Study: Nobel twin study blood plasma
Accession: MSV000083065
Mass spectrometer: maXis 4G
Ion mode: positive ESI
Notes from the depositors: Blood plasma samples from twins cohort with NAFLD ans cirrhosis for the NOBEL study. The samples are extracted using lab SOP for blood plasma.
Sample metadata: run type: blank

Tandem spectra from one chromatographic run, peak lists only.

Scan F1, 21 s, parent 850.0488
125.993 : 0.07
175.988 : 0.15
232.920 : 0.07
291.916 : 0.08
319.933 : 0.07
675.977 : 0.12
807.997 : 1.00
809.023 : 0.24
810.010 : 0.13
850.045 : 0.11

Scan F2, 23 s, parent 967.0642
259.935 : 0.12
341.932 : 0.09
450.947 : 0.07
509.046 : 0.07
722.847 : 0.12
790.003 : 0.17
921.918 : 0.10
922.018 : 1.00
923.016 : 0.21
944.018 : 0.09

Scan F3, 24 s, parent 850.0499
201.965 : 0.06
228.911 : 0.07
245.939 : 0.08
289.940 : 0.09
299.932 : 0.10
675.994 : 0.07
676.984 : 0.07
808.002 : 1.00
809.005 : 0.21
850.048 : 0.30

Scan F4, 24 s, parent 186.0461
84.961 : 1.00
89.940 : 0.17
100.933 : 0.14
124.976 : 0.14
125.982 : 0.28
141.959 : 0.28
145.024 : 0.19
145.953 : 0.17
146.965 : 0.16
161.969 : 0.16

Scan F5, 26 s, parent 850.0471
131.958 : 0.06
167.939 : 0.07
228.908 : 0.08
245.943 : 0.06
416.801 : 0.06
440.999 : 0.10
676.973 : 0.09
808.003 : 1.00
809.005 : 0.26
850.050 : 0.15

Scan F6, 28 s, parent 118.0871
85.946 : 0.09
90.908 : 0.07
99.007 : 0.12
114.045 : 0.21
118.086 : 1.00

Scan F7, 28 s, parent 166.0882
84.960 : 0.46
118.040 : 0.15
119.995 : 0.12
120.080 : 1.00
121.085 : 0.13
133.004 : 0.11
142.987 : 0.11
143.999 : 0.19
149.097 : 0.13
166.088 : 0.87

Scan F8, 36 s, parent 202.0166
97.974 : 0.21
115.980 : 0.41
118.946 : 0.22
136.953 : 0.69
141.960 : 0.58
145.069 : 0.25
159.970 : 1.00
167.150 : 0.20
177.989 : 0.21
179.002 : 0.31

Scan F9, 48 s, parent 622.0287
226.916 : 0.04
227.925 : 0.06
269.935 : 0.06
288.931 : 0.04
292.925 : 0.06
413.974 : 0.04
455.985 : 0.05
477.995 : 0.07
540.008 : 0.15
622.030 : 1.00

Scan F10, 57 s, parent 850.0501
155.986 : 0.09
177.058 : 0.12
245.941 : 0.13
317.932 : 0.11
460.983 : 0.10
543.986 : 0.22
563.971 : 0.09
675.996 : 0.11
807.999 : 1.00
808.983 : 0.11

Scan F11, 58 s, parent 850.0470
175.988 : 0.11
212.917 : 0.07
227.928 : 0.08
543.968 : 0.08
622.197 : 0.07
807.465 : 0.07
808.003 : 1.00
809.000 : 0.26
810.006 : 0.14
850.035 : 0.08

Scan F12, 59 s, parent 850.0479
223.934 : 0.08
315.951 : 0.11
357.956 : 0.10
482.084 : 0.10
510.895 : 0.09
631.051 : 0.09
718.904 : 0.09
808.001 : 1.00
809.008 : 0.34
850.039 : 0.17

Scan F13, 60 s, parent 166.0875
84.961 : 0.08
103.053 : 0.12
118.944 : 0.07
120.082 : 1.00
125.987 : 0.04
143.997 : 0.12
166.087 : 0.57

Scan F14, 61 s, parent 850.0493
211.941 : 0.07
226.043 : 0.07
229.953 : 0.08
432.957 : 0.06
471.987 : 0.10
566.959 : 0.14
611.848 : 0.06
689.843 : 0.07
808.002 : 1.00
809.007 : 0.20

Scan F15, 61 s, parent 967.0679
210.066 : 0.13
224.003 : 0.14
311.906 : 0.10
434.942 : 0.14
486.088 : 0.11
572.775 : 0.10
677.974 : 0.19
755.751 : 0.11
922.007 : 1.00
923.003 : 0.23

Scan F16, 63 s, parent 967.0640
238.947 : 0.19
258.782 : 0.17
355.087 : 0.20
402.953 : 0.18
433.915 : 0.14
735.245 : 0.18
769.988 : 0.14
882.395 : 0.14
896.874 : 0.14
922.013 : 1.00

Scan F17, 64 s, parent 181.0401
85.952 : 0.10
95.978 : 0.13
97.970 : 0.25
113.968 : 0.13
119.941 : 0.11
123.085 : 0.18
139.965 : 0.19
141.960 : 1.00
157.977 : 0.15
159.971 : 0.51

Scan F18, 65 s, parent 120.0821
85.101 : 0.10
101.056 : 0.06
103.113 : 0.06
105.039 : 0.07
117.937 : 0.07
120.081 : 1.00

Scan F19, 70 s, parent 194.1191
88.919 : 0.09
131.003 : 0.07
131.981 : 0.09
133.050 : 0.07
135.044 : 0.22
138.065 : 0.09
157.092 : 0.07
164.981 : 0.13
166.976 : 0.08
194.118 : 1.00

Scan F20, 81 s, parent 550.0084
115.959 : 0.48
289.164 : 0.15
356.006 : 0.15
442.465 : 0.15
498.489 : 0.26
507.498 : 0.63
526.462 : 0.18
526.990 : 1.00
527.438 : 0.14
537.006 : 0.35

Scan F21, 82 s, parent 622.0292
245.938 : 0.06
246.924 : 0.05
269.938 : 0.08
285.954 : 0.04
287.950 : 0.04
289.942 : 0.06
331.954 : 0.04
455.991 : 0.05
540.012 : 0.12
622.028 : 1.00

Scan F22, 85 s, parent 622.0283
186.966 : 0.02
210.919 : 0.02
225.932 : 0.02
267.935 : 0.03
274.932 : 0.04
290.924 : 0.02
329.965 : 0.02
331.950 : 0.03
540.005 : 0.11
622.032 : 1.00

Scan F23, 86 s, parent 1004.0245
84.083 : 0.09
211.971 : 0.13
379.153 : 0.09
395.479 : 0.09
409.095 : 0.14
474.428 : 0.12
479.117 : 0.08
898.183 : 0.09
943.997 : 1.00
944.998 : 0.19

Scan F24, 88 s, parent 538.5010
480.477 : 0.10
489.502 : 0.16
498.498 : 0.93
498.996 : 0.33
507.443 : 0.12
507.499 : 1.00
507.991 : 0.14
509.992 : 0.17
519.013 : 0.15
528.503 : 0.09

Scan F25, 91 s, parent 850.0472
319.933 : 0.11
320.923 : 0.11
323.025 : 0.11
329.985 : 0.09
345.958 : 0.09
543.959 : 0.10
562.886 : 0.13
807.998 : 1.00
809.006 : 0.15
850.041 : 0.21

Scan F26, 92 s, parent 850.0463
175.991 : 0.13
213.979 : 0.15
225.098 : 0.11
225.941 : 0.14
236.969 : 0.11
318.917 : 0.11
637.358 : 0.11
807.996 : 1.00
809.007 : 0.33
810.005 : 0.18

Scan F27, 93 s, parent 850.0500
129.941 : 0.11
252.900 : 0.09
335.972 : 0.09
451.955 : 0.11
543.970 : 0.14
675.983 : 0.14
676.990 : 0.09
701.196 : 0.11
807.996 : 1.00
850.059 : 0.21

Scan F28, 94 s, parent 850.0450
134.000 : 0.10
248.922 : 0.16
377.015 : 0.10
391.933 : 0.10
475.728 : 0.11
535.143 : 0.10
807.257 : 0.10
807.995 : 1.00
809.007 : 0.11
850.049 : 0.18

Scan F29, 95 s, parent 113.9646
79.055 : 0.05
90.020 : 0.09
90.949 : 0.25
100.938 : 0.06
113.965 : 1.00

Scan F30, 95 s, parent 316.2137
81.070 : 0.13
133.084 : 0.12
162.009 : 0.10
176.050 : 0.10
176.937 : 0.11
183.083 : 0.12
199.122 : 0.10
201.998 : 0.13
294.974 : 0.12
316.214 : 1.00
